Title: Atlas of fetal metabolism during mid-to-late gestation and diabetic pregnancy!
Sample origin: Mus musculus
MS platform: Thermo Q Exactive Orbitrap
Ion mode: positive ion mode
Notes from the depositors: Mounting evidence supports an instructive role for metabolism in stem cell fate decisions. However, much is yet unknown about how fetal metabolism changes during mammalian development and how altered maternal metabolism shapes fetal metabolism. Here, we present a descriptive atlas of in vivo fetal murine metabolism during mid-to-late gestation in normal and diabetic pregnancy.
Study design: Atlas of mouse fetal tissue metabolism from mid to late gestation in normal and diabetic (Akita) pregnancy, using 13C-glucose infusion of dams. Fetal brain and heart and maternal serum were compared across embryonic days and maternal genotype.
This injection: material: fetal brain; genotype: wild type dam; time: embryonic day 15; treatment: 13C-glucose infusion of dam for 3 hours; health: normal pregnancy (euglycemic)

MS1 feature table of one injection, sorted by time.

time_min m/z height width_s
19.95 212.911 7.2e3 17
19.95 218.041 6.4e3 32
19.95 371.988 6.4e3 21
19.95 196.937 5.1e3 21
19.95 186.045 4.8e3 42
19.95 172.169 3.9e3 28
20.01 266.864 2.8e4 25
20.01 156.945 2.1e4 35
20.01 258.883 1.6e4 28
20.01 300.840 1.4e4 21
20.01 235.956 1.2e4 38
20.01 394.845 1.2e4 28
20.01 290.917 1.1e4 39
20.01 328.864 1.1e4 25
20.01 350.846 6.3e3 14
20.01 356.014 5.6e3 14
20.01 266.906 5.4e3 21
20.01 84.045 4.9e3 48
20.01 268.103 3.7e3 21
20.07 144.927 2.2e5 39
20.07 209.068 7.1e4 80
20.07 212.126 6.1e4 42
20.07 142.026 3.0e4 52
20.07 202.917 2.9e4 35
20.07 212.057 2.6e4 35
20.07 178.902 2.4e4 42
20.07 136.946 2.3e4 39
20.07 272.032 2.0e4 32
20.07 289.933 1.9e4 35
20.07 146.925 1.5e4 39
20.07 219.929 1.4e4 35
20.07 356.888 1.3e4 32
20.07 222.916 1.2e4 24
20.07 234.922 1.1e4 32
20.07 212.940 8.8e3 38
20.07 278.911 7.9e3 25
20.07 228.006 7.7e3 35
20.07 244.924 7.1e3 25
20.07 454.811 7.0e3 25
20.07 152.923 5.6e3 25
20.07 447.345 5.3e3 35
20.07 312.024 4.4e3 18
20.12 184.919 5.3e4 39
20.12 218.895 3.0e4 46
20.12 312.899 1.4e4 39
20.12 242.909 1.3e4 32
20.12 284.866 1.1e4 28
20.12 390.875 1.1e4 42
20.12 180.903 1.0e4 32
20.12 158.921 1.0e4 42
20.12 434.866 9.6e3 39
20.12 438.837 9.0e3 105
20.12 312.890 6.7e3 32
20.12 322.902 6.3e3 39
20.12 313.933 5.4e3 21
20.12 228.909 5.0e3 18
20.12 283.281 4.9e3 129
20.12 500.867 3.5e3 18
20.19 212.080 1.9e4 77
20.19 250.890 1.1e4 39
20.19 212.118 1.1e4 49
20.19 378.872 9.7e3 119
20.19 367.910 9.6e3 46
20.19 308.881 7.4e3 28
20.19 204.915 6.1e3 32
20.19 334.872 4.2e3 14
20.24 161.050 4.9e3 108
20.30 112.076 4.8e3 74
20.36 212.060 5.5e4 104
20.36 212.175 4.7e4 18
20.36 292.907 5.5e3 105
20.36 180.101 4.8e3 63
20.36 125.019 4.2e3 39
20.36 175.107 4.1e3 46
20.36 149.059 3.7e3 32
20.42 212.129 6.2e4 53
20.42 212.138 1.4e4 56
20.48 218.948 2.0e4 160
20.48 144.042 7.2e3 191
20.48 274.935 5.1e3 49
20.48 271.089 4.0e3 25
20.48 221.073 3.4e3 25
20.54 164.929 1.1e4 163
20.60 422.862 9.1e3 153
20.60 206.943 7.9e3 156
20.60 189.122 5.2e3 129
20.60 122.970 4.9e3 139
20.60 200.950 4.6e3 125
20.65 212.126 5.8e4 21
20.65 340.914 1.9e4 163
20.65 162.070 1.5e4 238
20.65 240.047 6.6e3 164
20.65 103.087 4.6e3 46
20.71 142.948 2.0e4 173
20.71 257.152 1.8e4 164
20.71 406.886 9.0e3 153
20.71 200.164 5.5e3 170
20.71 106.972 5.5e3 153
20.71 161.092 4.8e3 76
20.71 342.168 4.6e3 153
